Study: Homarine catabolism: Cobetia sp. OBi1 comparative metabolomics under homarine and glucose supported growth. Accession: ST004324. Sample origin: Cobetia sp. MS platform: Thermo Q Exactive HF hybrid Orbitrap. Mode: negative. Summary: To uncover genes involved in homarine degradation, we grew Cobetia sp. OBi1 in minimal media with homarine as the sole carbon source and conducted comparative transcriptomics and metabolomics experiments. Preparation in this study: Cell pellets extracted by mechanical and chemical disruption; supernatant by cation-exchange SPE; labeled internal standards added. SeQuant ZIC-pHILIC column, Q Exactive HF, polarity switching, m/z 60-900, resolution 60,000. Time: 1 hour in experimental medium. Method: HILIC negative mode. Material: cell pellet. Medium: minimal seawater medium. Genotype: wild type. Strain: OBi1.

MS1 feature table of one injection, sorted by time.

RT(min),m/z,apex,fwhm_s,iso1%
4.36,108.019,1.0e5,10,-
4.36,93.008,1.0e5,9,-
4.36,135.067,9.0e4,9,-
4.36,301.870,7.3e4,22,-
4.36,89.013,6.3e4,12,-
4.36,155.045,5.6e4,42,-
4.36,142.899,4.8e4,18,-
4.37,121.051,2.5e5,4,-
4.37,105.045,2.2e5,5,-
4.37,99.019,1.9e5,5,-
4.37,130.040,1.7e5,6,-
4.37,148.051,1.6e5,4,-
4.37,163.062,1.6e5,4,-
4.37,150.066,1.5e5,7,-
4.37,147.067,1.4e5,11,-
4.37,171.067,1.2e5,9,-
4.37,186.078,1.1e5,7,-
4.37,96.056,1.1e5,6,-
4.37,157.011,6.9e4,29,-
4.37,130.930,4.3e4,30,-
4.37,98.955,4.0e4,8,-
4.39,284.268,2.2e5,406,-
4.39,96.984,2.0e5,257,-
4.39,126.878,1.0e5,17,-
4.39,62.984,6.7e4,25,-
4.39,142.050,4.8e4,31,-
4.39,248.582,3.3e4,4,-
4.41,270.813,2.3e5,23,-
4.41,438.808,1.3e5,16,-
4.41,211.883,1.0e5,19,-
4.41,440.806,6.7e4,19,-
4.41,126.931,6.5e4,7,-
4.41,212.018,5.2e4,42,-
4.41,227.291,5.0e4,15,-
4.41,257.936,4.5e4,27,-
4.41,116.034,3.5e4,7,-
4.42,146.965,1.2e5,20,-
4.42,63.991,1.1e5,19,-
4.44,445.642,1.8e5,28,-
4.46,61.998,1.2e5,19,-
4.46,255.088,5.5e4,6,-
4.46,273.077,4.3e4,10,-
4.46,94.997,3.0e4,4,-
4.49,103.014,3.3e4,59,-
4.51,172.061,7.5e4,29,-
4.51,136.103,5.6e4,11,-
4.51,123.019,3.5e4,41,-
4.51,477.178,3.2e4,23,-
4.52,398.987,1.2e5,19,-
4.52,138.034,6.4e4,30,-
4.52,101.035,2.8e4,6,-
4.54,328.064,4.8e4,10,-
4.54,98.955,3.7e4,15,-
4.54,448.041,3.3e4,29,-
4.54,80.916,2.7e4,10,-
4.56,334.071,6.4e4,29,-
4.57,227.287,4.5e4,13,-
4.59,312.096,1.3e5,30,-
4.59,61.027,3.9e4,5,-
4.60,283.629,3.1e4,9,-
4.62,178.081,2.2e5,36,-
4.62,76.987,2.1e5,7,-
4.62,66.009,1.3e5,7,-
4.62,271.075,1.2e5,28,-
4.62,288.072,1.1e5,26,-
4.62,76.003,7.5e4,7,-
4.62,281.249,5.8e4,9,-
4.62,69.008,5.7e4,16,-
4.62,61.009,4.2e4,14,-
4.62,446.153,2.7e4,16,-
4.64,135.043,2.0e5,27,-
4.64,538.172,3.5e4,9,-
4.64,94.997,3.4e4,6,-
4.64,136.102,3.3e4,10,-
4.65,533.187,8.4e4,21,39
4.65,330.089,6.3e4,16,-
4.65,261.960,5.6e4,11,-
4.65,79.956,2.7e4,5,-
4.67,149.046,7.0e4,14,-
4.67,350.072,5.9e4,29,-
4.67,241.217,4.1e4,17,-
4.67,123.067,3.9e4,13,-
4.67,110.043,3.8e4,18,-
4.67,156.996,3.7e4,8,-
4.67,111.008,2.7e4,17,-
4.67,269.249,2.7e4,19,-
4.69,242.052,4.9e4,51,-
4.74,135.097,1.7e5,36,-
4.74,84.019,4.7e4,18,-
4.77,180.090,2.1e5,35,-
4.77,404.034,8.9e4,24,-
4.77,197.043,7.3e4,19,-
4.77,277.145,3.4e4,7,-
4.79,76.987,1.8e5,4,-
4.79,220.998,5.7e4,27,-
4.79,80.916,3.0e4,75,-
4.80,218.103,1.4e5,34,-
4.80,227.285,3.6e4,22,-
4.80,93.020,2.8e4,10,-
4.80,98.035,2.8e4,11,-
4.80,198.954,2.8e4,12,-
4.82,302.067,6.9e4,26,-
4.83,145.051,2.3e5,14,-
4.83,107.043,1.9e5,15,-
4.83,133.051,1.7e5,17,-
4.83,171.067,1.4e5,7,-
4.83,157.051,1.3e5,7,-
4.83,131.035,1.1e5,7,-
4.83,149.076,9.4e4,48,-
4.83,148.070,4.3e4,33,-
4.83,160.051,3.0e4,10,-
4.83,136.103,2.9e4,8,-
4.85,93.000,2.5e5,18,-
4.85,61.027,4.0e4,24,-
4.85,139.975,3.3e4,16,-
4.89,164.035,3.9e4,50,-
4.89,117.055,3.6e4,53,-
4.89,272.884,3.6e4,22,-
4.90,147.044,4.3e4,30,-
4.90,61.009,3.1e4,29,-
4.92,116.933,2.5e5,29,-
4.92,227.289,3.9e4,35,-
4.92,116.034,3.6e4,71,-
4.92,195.906,3.0e4,8,-
4.95,105.045,1.3e5,17,-
4.95,123.901,1.0e5,17,-
4.95,171.102,5.5e4,6,-
4.95,255.099,3.5e4,26,-
4.97,107.043,2.1e5,3,-
4.97,130.040,1.7e5,12,-
4.97,163.062,1.6e5,18,-
4.97,159.067,1.4e5,13,-
4.97,310.902,1.1e5,25,-
4.97,138.066,1.0e5,5,-
4.97,127.050,4.7e4,18,-
4.97,202.073,3.7e4,10,-
4.97,133.040,3.2e4,18,-
4.97,169.051,3.1e4,7,-
4.97,152.046,2.9e4,14,-
4.98,194.906,1.5e5,27,-
4.98,313.931,6.6e4,42,-
4.98,156.943,3.4e4,15,-
4.98,312.172,3.2e4,30,-
4.98,95.220,2.7e4,30,-
4.98,114.055,2.6e4,12,-
5.00,174.954,1.1e5,28,-
5.00,170.996,5.3e4,32,-
5.02,172.121,8.8e4,21,-
5.04,232.925,1.5e5,27,-
5.04,258.921,5.7e4,31,-
5.04,208.934,5.5e4,27,-
5.07,292.892,6.0e4,26,-
5.08,173.957,1.7e5,29,-
5.08,155.946,4.8e4,36,-
5.08,142.050,3.6e4,12,-
5.08,172.007,3.4e4,44,-
5.08,210.932,3.2e4,19,-
5.08,311.902,2.8e4,22,-
5.10,68.013,2.3e5,5,-
5.10,98.024,2.3e5,230,-
5.10,210.059,1.9e5,27,-
5.10,95.024,1.8e5,8,-
5.10,66.009,1.1e5,7,-
5.10,93.020,1.1e5,12,-
5.10,108.019,8.3e4,9,-
5.10,69.008,7.5e4,7,-
5.10,68.024,6.9e4,14,-
5.10,108.056,6.7e4,5,-
5.10,84.027,3.9e4,3,-
5.10,103.998,3.4e4,41,-
5.10,276.932,2.8e4,17,-
5.11,120.056,2.4e5,4,-
5.11,145.051,2.3e5,4,-
5.11,121.051,2.0e5,4,-
5.11,105.045,1.9e5,4,-
5.11,133.051,1.8e5,4,-
5.11,163.062,1.6e5,4,-
5.11,130.040,1.6e5,4,-
5.11,171.067,1.5e5,4,-
5.11,148.051,1.4e5,4,-
5.11,131.035,1.3e5,5,-
5.11,150.066,1.2e5,4,-
5.11,159.067,1.2e5,8,-
5.11,186.078,1.1e5,7,-
5.11,157.051,1.1e5,9,-
5.11,122.035,1.0e5,7,-
5.11,138.067,8.2e4,4,-
5.11,175.062,7.8e4,6,-
5.11,162.067,7.4e4,6,-
5.11,144.056,7.2e4,6,-
5.11,121.040,6.5e4,8,-
5.11,119.060,5.3e4,6,-
5.11,112.039,4.0e4,57,-
5.11,201.077,3.9e4,10,-
5.11,174.078,3.3e4,8,-
5.11,79.956,3.2e4,25,-
5.11,140.046,2.8e4,6,-
5.13,212.132,5.4e4,41,-
5.13,120.031,4.7e4,14,-
5.13,93.017,3.1e4,42,-
